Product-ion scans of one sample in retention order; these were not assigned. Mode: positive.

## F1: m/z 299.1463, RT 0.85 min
**Big peaks [> 20 %]** 299.1475
**Mid-size peaks [5–20 %]** 70.0656, 71.0328, 112.0870, 139.0505, 281.1380

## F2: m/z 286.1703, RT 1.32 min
**Big peaks [> 20 %]** 286.1705
**Mid-size peaks [5–20 %]** 106.0670, 244.9750, 268.1615
**Small peaks [≤ 5 %]** 66.0212

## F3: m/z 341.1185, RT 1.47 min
**Big peaks [> 20 %]** 341.1190
**Mid-size peaks [5–20 %]** 205.1164, 244.7389
**Small peaks [≤ 5 %]** 148.9415

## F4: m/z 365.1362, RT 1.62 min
**Big peaks [> 20 %]** 347.1685, 365.1358
**Small peaks [≤ 5 %]** 51.9211, 106.8888

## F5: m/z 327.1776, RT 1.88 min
**Big peaks [> 20 %]** 327.1781
**Mid-size peaks [5–20 %]** 60.9213, 70.0655, 80.0394, 85.8649, 134.8289, 217.9241, 253.7618, 309.1665

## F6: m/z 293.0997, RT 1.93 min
**Big peaks [> 20 %]** 293.1001
**Mid-size peaks [5–20 %]** 206.0573, 221.0811
**Small peaks [≤ 5 %]** 139.0392, 204.0807, 233.0804, 262.0841, 268.7514

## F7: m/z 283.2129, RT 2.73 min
**Big peaks [> 20 %]** 70.0655, 112.0870
**Mid-size peaks [5–20 %]** 283.2132

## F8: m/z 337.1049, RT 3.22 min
**Big peaks [> 20 %]** 337.1051
**Mid-size peaks [5–20 %]** 319.1895
**Small peaks [≤ 5 %]** 70.0657, 99.0440, 109.0646, 125.0962, 135.0804, 163.1113, 189.1247, 193.0865, 199.9670, 209.1190, 237.1089, 319.1533

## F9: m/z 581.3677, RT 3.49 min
**Big peaks [> 20 %]** 581.3681
**Mid-size peaks [5–20 %]** 70.0658, 79.0548, 81.0337, 83.0493, 87.0443, 89.0599, 91.9036, 95.0850, 101.9352, 131.0865, 136.1294, 348.6645, 353.7606, 465.2854

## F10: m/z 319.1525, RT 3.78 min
**Big peaks [> 20 %]** 319.1522
**Mid-size peaks [5–20 %]** 59.0497, 69.0701, 71.0495, 79.0547, 79.8841, 85.0651, 91.0544, 91.9026, 93.0702, 95.0854, 99.0807, 105.0334, 107.0857, 109.1013, 111.0805, 121.0645, 121.1013, 125.0964, 161.0962, 197.0137, 215.0232, 235.2317, 262.0994, 273.1854, 296.0891, 301.1800

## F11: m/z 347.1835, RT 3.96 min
**Big peaks [> 20 %]** 347.1831
**Small peaks [≤ 5 %]** 55.9775, 66.0367, 67.0546, 70.0654, 77.0569, 81.0698, 95.0857, 118.9575, 147.1164, 149.0609, 233.0787, 284.8620, 329.2105, 329.2465

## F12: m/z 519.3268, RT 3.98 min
**Big peaks [> 20 %]** 519.3219
**Mid-size peaks [5–20 %]** 63.9107, 67.0547, 81.0701, 89.0598, 91.9052, 93.0701, 95.0497, 97.1012, 103.0228, 121.0648, 133.0862, 169.9400, 447.2963

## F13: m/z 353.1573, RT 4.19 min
**Big peaks [> 20 %]** 353.1544
**Small peaks [≤ 5 %]** 149.0592, 267.1187, 335.1837, 335.2181

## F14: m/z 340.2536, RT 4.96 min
**Big peaks [> 20 %]** 340.2537
**Mid-size peaks [5–20 %]** 74.0966, 105.0336, 149.0601
**Small peaks [≤ 5 %]** 67.0545, 70.9127, 125.0961

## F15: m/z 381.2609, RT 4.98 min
**Big peaks [> 20 %]** 381.2650
**Mid-size peaks [5–20 %]** 55.0548, 81.0699, 83.0858, 93.0700, 107.0858, 125.0963, 225.9346, 277.3341, 343.9049
**Small peaks [≤ 5 %]** 57.0342, 58.0273, 97.1013, 108.8842

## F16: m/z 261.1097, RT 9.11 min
**Big peaks [> 20 %]** 91.9038, 261.1089
**Mid-size peaks [5–20 %]** 74.0291, 100.0361

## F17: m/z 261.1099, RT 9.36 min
**Big peaks [> 20 %]** 261.1089
**Mid-size peaks [5–20 %]** 73.8957, 91.9038, 100.0273, 229.1861

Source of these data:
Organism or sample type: Homo sapiens
Acquired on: Q Exactive
Preparation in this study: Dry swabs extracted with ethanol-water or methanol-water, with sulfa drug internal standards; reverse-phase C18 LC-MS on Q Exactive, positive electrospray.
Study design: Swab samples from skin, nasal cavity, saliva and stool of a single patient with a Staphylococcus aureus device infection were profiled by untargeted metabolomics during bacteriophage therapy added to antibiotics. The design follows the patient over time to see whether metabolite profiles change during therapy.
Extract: ethanol-water (1:1)
Time: day 18
Method: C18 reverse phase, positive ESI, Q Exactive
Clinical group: Staphylococcus aureus device infection
Material: skin swab
Treatment: bacteriophage therapy with antibiotics
Project: Bacteriophage
